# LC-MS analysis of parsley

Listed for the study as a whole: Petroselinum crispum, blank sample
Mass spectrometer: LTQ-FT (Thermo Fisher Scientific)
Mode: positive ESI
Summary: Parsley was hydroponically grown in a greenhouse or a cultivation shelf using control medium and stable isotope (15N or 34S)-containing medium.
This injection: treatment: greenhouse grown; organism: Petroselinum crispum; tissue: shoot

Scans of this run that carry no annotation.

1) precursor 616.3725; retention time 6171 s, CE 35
598.388   24
597.458   19
573.747   20
572.320   100
537.600   26
535.234   10
499.206   22
497.858   33
467.046   13
446.305   20
414.968   18
383.161   10
369.352   10
363.699   23
351.911   16
298.200   9
295.330   8
287.223   9
253.283   15
226.071   8
221.005   27
207.983   16

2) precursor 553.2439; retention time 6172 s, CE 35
521.409   85
493.310   69
469.380   48
319.353   59
311.825   37
277.061   56
226.925   77
195.223   91
193.219   74
187.003   100
178.978   52

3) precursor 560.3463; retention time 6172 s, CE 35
516.929   6
515.585   2
505.471   5
392.083   3
382.810   4
339.162   5
294.925   11
280.873   3
262.975   37
250.986   46
247.161   3
221.195   3
218.885   7
207.094   100
190.968   7
163.098   37
158.902   2

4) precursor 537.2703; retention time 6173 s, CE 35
275.085   100

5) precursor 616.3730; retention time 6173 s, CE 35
598.383   100
597.260   23
572.197   33
542.328   13
522.634   9
498.198   34
490.122   9
448.366   8
378.226   13
375.026   11
356.381   8
342.931   11
341.249   16
326.347   11
297.333   17
260.933   12
259.034   9
240.157   10
223.077   14
207.098   13
205.935   9
179.953   10

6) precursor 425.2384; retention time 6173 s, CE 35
407.796   41
406.271   100
397.199   52
367.378   26
327.092   39
254.901   28
246.216   17
236.113   26
191.112   22
172.138   24

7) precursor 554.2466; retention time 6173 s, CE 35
521.003   48
496.301   48
404.135   77
378.452   71
161.098   100

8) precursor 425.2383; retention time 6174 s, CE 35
410.355   19
397.820   100
380.102   41
370.077   58
365.765   28
329.397   61
321.223   28
253.134   26
251.223   28
234.954   21
207.018   97
205.245   30
186.160   22
161.123   23

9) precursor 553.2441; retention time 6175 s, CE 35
535.380   100
467.225   37
223.374   13

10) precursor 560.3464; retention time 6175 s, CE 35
542.153   3
471.211   3
424.952   10
424.238   5
405.459   2
383.063   2
381.728   3
351.072   3
335.411   3
306.868   10
294.972   13
263.061   15
251.028   50
219.085   11
207.092   100
190.806   5
176.933   3
163.044   22

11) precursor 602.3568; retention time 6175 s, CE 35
588.495   23
584.335   100
559.324   49
556.413   16
545.687   39
490.419   43
371.184   55
299.268   54
250.792   15
219.032   29
206.928   23
185.853   19

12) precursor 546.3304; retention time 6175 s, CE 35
424.946   7
350.820   4
334.871   2
306.883   2
294.807   9
263.974   3
262.975   24
252.055   4
251.016   32
235.108   3
221.096   4
219.043   5
208.074   11
207.024   100
190.941   5
177.016   4
163.933   4
162.954   28
158.976   3

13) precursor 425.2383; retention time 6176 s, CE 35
406.370   95
383.143   24
339.379   22
327.186   96
296.130   35
286.143   61
263.188   100
200.883   35
178.109   82

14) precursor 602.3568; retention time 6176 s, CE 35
584.569   100
558.927   38
546.589   6
545.585   8
543.738   41
526.494   13
400.237   8
357.186   7
340.211   27
335.099   8
321.690   10
251.033   9
207.121   10

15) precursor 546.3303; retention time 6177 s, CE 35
424.831   9
350.816   4
306.912   2
294.940   9
263.998   2
262.966   21
252.080   3
251.025   32
234.849   2
221.146   4
218.953   5
208.009   10
206.979   100
191.034   5
177.080   4
164.073   3
162.979   31
159.059   3

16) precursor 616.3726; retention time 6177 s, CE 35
599.404   93
596.993   11
581.676   10
573.200   47
571.039   32
559.181   36
557.596   23
555.281   21
529.166   23
498.202   11
461.434   14
419.196   12
412.988   20
402.432   18
361.361   10
353.388   10
339.012   10
322.952   15
311.288   11
310.183   18
309.189   100
301.257   11

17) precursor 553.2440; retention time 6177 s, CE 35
537.416   100
536.765   9
519.484   7
518.466   5
496.487   8
475.530   11
459.215   17
287.146   33
257.047   6
249.145   9

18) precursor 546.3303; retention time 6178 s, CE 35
424.910   7
424.276   2
350.828   3
294.888   9
264.049   2
262.989   23
252.032   3
251.035   34
234.988   3
221.089   4
219.070   5
208.055   11
206.960   100
190.952   6
177.080   4
164.055   3
162.972   30
158.993   3

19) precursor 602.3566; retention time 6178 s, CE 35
584.532   100
543.516   11
526.712   8
517.225   6
510.096   8
500.210   13
498.392   13
424.768   52
376.101   60
336.037   9
291.203   18
278.325   16
249.199   27
210.165   5
205.090   10
181.112   23

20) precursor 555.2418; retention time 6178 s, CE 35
537.598   85
494.512   61
448.194   50
447.351   29
396.315   36
393.397   49
339.078   24
321.379   100
285.205   23
209.014   54

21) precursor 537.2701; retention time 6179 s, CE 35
481.316   100
431.300   23
412.485   76
371.195   66
282.256   98
276.158   98
255.157   52
253.029   52
232.288   40
208.021   25
189.211   32
164.963   25

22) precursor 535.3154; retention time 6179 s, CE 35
428.030   39
426.953   32
425.933   16
385.213   12
353.974   10
297.913   21
296.968   16
296.108   16
266.013   20
265.148   20
264.115   23
254.141   24
253.099   28
251.991   26
251.056   15
209.952   65
209.007   100
208.150   87
206.967   76
165.039   26
163.975   20
163.019   18

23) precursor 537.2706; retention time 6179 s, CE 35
521.452   28
520.797   41
506.671   8
493.780   21
481.374   27
480.468   17
437.137   10
430.388   14
429.266   8
386.724   7
336.794   9
276.105   50
275.159   100
267.157   10
266.219   45
264.855   8
231.229   34
226.790   13
209.916   12
193.185   13

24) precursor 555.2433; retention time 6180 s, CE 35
537.050   100
523.441   5
520.614   6
519.385   10
497.169   3
495.270   19
476.345   4
421.336   4
409.263   8
381.277   5
377.312   19
375.455   7
355.278   3
341.108   5
321.035   6
311.061   11
235.090   6
205.085   7
193.161   6
187.109   14
161.114   15

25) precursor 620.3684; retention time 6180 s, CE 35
601.588   4
350.742   4
341.136   9
338.907   2
323.057   13
309.002   13
307.033   6
294.940   7
279.136   10
265.019   7
263.021   25
251.098   45
237.125   3
234.897   17
221.051   100
219.032   23
207.044   30
205.075   2
191.061   20
177.065   3

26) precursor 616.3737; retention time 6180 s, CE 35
599.319   100
571.219   31
559.618   85
558.560   15
557.519   14
541.517   20
529.561   37
527.245   10
526.014   8
517.272   12
503.308   10
501.135   9
445.654   31
404.269   11
403.251   13
389.136   20
357.130   11
341.054   12
309.192   17
251.028   21
207.087   8
205.053   11

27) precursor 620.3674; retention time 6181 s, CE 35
601.531   2
351.001   3
341.167   10
323.127   8
309.126   8
306.989   5
295.015   6
279.031   10
264.919   10
263.093   22
251.105   41
238.901   2
238.255   2
237.053   4
234.918   17
221.021   100
218.992   16
206.973   21
191.057   17
177.136   2

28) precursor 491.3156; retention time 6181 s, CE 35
474.535   5
473.418   100
472.236   7
462.712   9
433.433   8
432.744   80
431.445   7
409.356   25
359.724   7
343.070   6
280.969   8
275.283   5
269.126   7

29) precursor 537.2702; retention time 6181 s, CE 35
521.412   50
508.661   19
493.680   28
481.310   100
475.210   20
466.341   25
411.249   15
398.803   51
391.704   17
389.242   21
295.247   29
277.173   25
276.201   60
275.254   100
253.992   25
229.219   30
220.878   19
210.951   21
208.877   20
206.974   45
192.122   24
170.134   23

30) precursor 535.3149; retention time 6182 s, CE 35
427.964   23
426.881   44
425.936   16
425.295   9
297.898   13
296.825   30
266.147   10
265.108   20
264.117   16
263.044   13
253.962   21
253.023   42
252.064   23
251.035   17
209.963   42
208.978   100
208.150   76
207.004   81
190.975   10
164.998   18
163.998   18
162.947   20

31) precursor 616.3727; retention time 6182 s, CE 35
599.546   100
598.910   9
573.716   13
571.376   17
561.570   9
559.433   22
557.374   24
553.568   15
529.618   10
515.423   8
513.659   11
505.541   9
503.286   13
501.359   13
487.464   16
417.335   11
411.223   15
393.330   16
365.359   7
353.287   8
261.239   8
251.198   7

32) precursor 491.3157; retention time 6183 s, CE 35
474.505   31
473.377   100
472.673   19
463.240   10
445.358   9
433.266   65
432.240   25
431.343   21
429.407   36
418.095   24
407.365   14
403.328   23
402.253   12
391.211   13
375.089   12
359.216   9
319.288   13
317.312   18
307.135   36
269.172   10
217.263   17
191.201   17

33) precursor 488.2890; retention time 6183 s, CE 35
381.178   54
380.459   22
339.004   19
338.170   4
294.913   4
251.024   100
219.019   3
207.072   16
190.857   3
163.019   10
146.987   7

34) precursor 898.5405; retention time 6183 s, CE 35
690.244   28
646.146   52
602.152   71
583.119   35
582.469   32
558.213   26
538.819   96
495.185   62
494.531   79
451.022   48
381.068   27
364.916   57
354.136   35
336.884   45
322.943   65
320.962   34
310.203   56
309.067   34
293.068   35
278.912   85
277.069   100
262.965   32

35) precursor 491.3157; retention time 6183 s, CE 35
474.491   100
473.736   92
455.331   23
445.727   17
435.427   28
433.472   31
432.524   29
431.895   35
418.383   21
401.183   21
392.274   54
391.174   14
342.918   15
331.869   24
321.363   22
270.247   14
269.203   27
254.055   29
253.021   17
223.126   24
201.104   13
146.997   18

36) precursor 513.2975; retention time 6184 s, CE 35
379.193   100

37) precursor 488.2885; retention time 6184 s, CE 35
380.807   63
338.912   13
338.241   3
294.948   5
251.023   100
206.979   14
191.015   4
163.082   6
146.954   8

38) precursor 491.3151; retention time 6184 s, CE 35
473.324   100
461.678   7
445.444   10
433.296   47
432.399   23
429.123   17
417.465   6
403.400   6
393.296   10
391.316   12
389.443   29
365.016   8
363.317   7
353.331   11
347.319   8
333.263   7
309.320   6
281.130   9
267.312   6
253.241   13
180.947   7
148.107   5

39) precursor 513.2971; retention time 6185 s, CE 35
379.212   100

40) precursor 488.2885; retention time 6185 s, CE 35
381.819   98
380.694   27
339.915   13
339.029   13
296.009   5
294.822   2
252.125   100
250.994   99
208.124   18
207.069   19
191.996   2
190.894   8
164.059   6
162.960   8
148.111   3
146.996   14

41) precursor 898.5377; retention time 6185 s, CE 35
646.201   44
602.144   44
582.830   39
557.987   49
538.978   90
495.007   100
494.405   48
450.982   56
409.026   27
398.158   33
381.016   66
364.903   28
354.229   38
336.876   54
322.835   44
320.906   30
309.055   40
305.141   20
292.994   28
279.047   36
276.912   79
264.814   23

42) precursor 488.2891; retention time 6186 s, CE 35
380.957   47
380.338   13
338.935   15
295.023   4
251.036   100
207.073   16
191.060   3
162.993   7
147.029   9

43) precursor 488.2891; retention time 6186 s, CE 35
381.947   66
381.084   45
380.229   3
339.963   16
338.905   13
295.994   4
295.007   3
251.992   100
250.978   87
208.102   13
207.073   18
192.013   3
190.910   4
164.113   6
163.023   8
148.150   3
147.096   12

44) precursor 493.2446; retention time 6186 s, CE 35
475.364   24
474.254   47
457.320   11
436.425   9
433.123   23
405.150   9
385.981   29
385.007   35
384.163   23
382.736   20
363.420   13
342.877   22
310.258   12
303.067   11
270.277   13
269.028   16
255.108   75
254.000   83
252.894   100
251.869   13
235.160   9
201.197   10

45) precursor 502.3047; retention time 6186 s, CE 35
380.793   17
339.107   4
295.028   5
251.024   100
218.980   3
207.065   21
163.086   15
147.044   10

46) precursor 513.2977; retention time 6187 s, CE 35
379.271   100

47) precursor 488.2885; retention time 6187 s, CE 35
381.986   77
380.901   40
339.850   19
338.902   12
296.018   5
294.934   3
252.157   93
251.168   100
219.002   2
208.006   14
206.955   19
190.906   5
164.105   4
163.073   7
148.066   3
146.979   12

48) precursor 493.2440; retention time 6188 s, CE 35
475.305   33
461.450   38
433.330   52
419.208   21
408.222   16
386.010   27
385.122   25
384.115   71
382.901   68
367.310   21
332.891   20
256.158   15
255.199   55
253.972   100
253.174   51
250.970   35
221.098   21
210.237   21
208.967   18
204.981   14
200.075   14
165.052   14

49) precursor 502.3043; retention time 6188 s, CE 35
380.983   14
380.140   3
338.836   5
294.974   4
251.047   100
218.998   3
206.962   20
163.041   18
147.061   6

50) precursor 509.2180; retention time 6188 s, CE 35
491.540   100
490.674   61
472.243   22
451.295   36
449.410   68
448.319   82
435.270   64
428.284   26
421.312   32
394.967   40
380.322   20
378.954   39
336.314   18
319.203   26
307.129   65
295.174   44
293.913   43
275.322   19
264.730   20
227.286   24
208.204   19
175.196   19

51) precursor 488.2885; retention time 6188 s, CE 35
382.951   78
381.972   46
380.887   44
340.898   19
340.102   17
338.984   11
297.101   4
296.099   2
295.111   3
253.014   100
252.164   69
251.042   86
221.113   3
209.050   15
208.098   9
206.962   12
190.900   8
165.066   5
164.169   3
163.055   7
147.995   3
146.927   17

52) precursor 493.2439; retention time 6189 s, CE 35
475.481   29
433.412   20
432.379   15
386.155   55
385.175   45
384.223   18
383.125   66
381.704   19
358.278   20
309.210   33
268.989   10
267.241   25
263.175   13
255.157   30
254.186   94
253.082   100
241.189   13
233.157   17
230.955   49
176.942   21
151.164   14
148.015   34

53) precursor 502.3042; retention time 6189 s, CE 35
380.790   18
338.725   4
294.949   4
251.006   100
221.163   2
219.042   2
206.983   20
190.786   3
163.050   17
147.053   6

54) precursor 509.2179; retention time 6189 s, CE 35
491.480   93
481.483   39
473.701   32
472.075   26
451.079   15
450.441   28
449.370   100
447.209   21
441.161   29
437.469   63
435.449   95
421.504   40
407.680   19
383.428   21
377.034   16
375.431   26
341.374   39
325.250   20
319.265   32
287.330   18
283.073   33
241.989   31

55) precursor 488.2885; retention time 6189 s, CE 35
382.892   87
381.977   41
380.877   36
340.882   19
340.027   11
338.866   12
297.009   6
296.152   4
294.990   3
253.138   100
252.221   70
251.035   84
209.076   14
208.116   10
207.037   12
191.950   3
190.865   8
165.097   7
164.153   5
162.993   8
148.063   2
147.102   17

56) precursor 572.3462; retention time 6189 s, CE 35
554.312   100
553.401   21
545.336   10
541.450   16
536.683   36
528.319   42
525.409   12
512.751   12
512.125   40
511.350   14
500.338   11
442.743   11
429.203   22
360.080   18
353.162   13
338.023   19
325.052   11
318.162   10
315.336   13
291.162   12
283.255   14
247.270   18

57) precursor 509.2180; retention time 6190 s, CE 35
490.411   100
451.499   64
450.409   38
435.040   40
434.229   18
421.401   17
335.417   26
329.718   22
307.957   9
294.742   14
286.216   12
271.159   21
261.313   9
246.979   17
235.936   15
233.035   27
149.118   27

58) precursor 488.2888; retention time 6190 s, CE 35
382.916   85
381.951   45
380.943   34
380.306   5
340.902   21
340.027   11
338.846   12
297.061   5
295.950   2
294.964   3
253.054   100
252.233   78
251.058   90
209.125   16
207.951   8
207.066   13
190.860   9
165.107   6
164.167   3
162.988   9
148.046   3
146.970   18

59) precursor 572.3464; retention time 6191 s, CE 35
555.577   9
554.549   51
553.728   100
544.173   12
537.265   23
530.283   19
528.498   22
526.384   11
514.382   25
512.261   26
498.432   14
484.414   22
458.363   12
438.445   10
420.953   10
410.320   11
404.209   11
400.379   9
372.338   9
338.342   16
308.292   11
285.251   11

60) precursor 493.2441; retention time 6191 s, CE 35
474.970   16
436.146   27
419.995   48
391.192   43
387.083   22
345.184   30
343.893   45
343.087   32
255.154   100
254.135   24
237.187   13
230.932   22
213.011   52
209.076   30
179.076   26
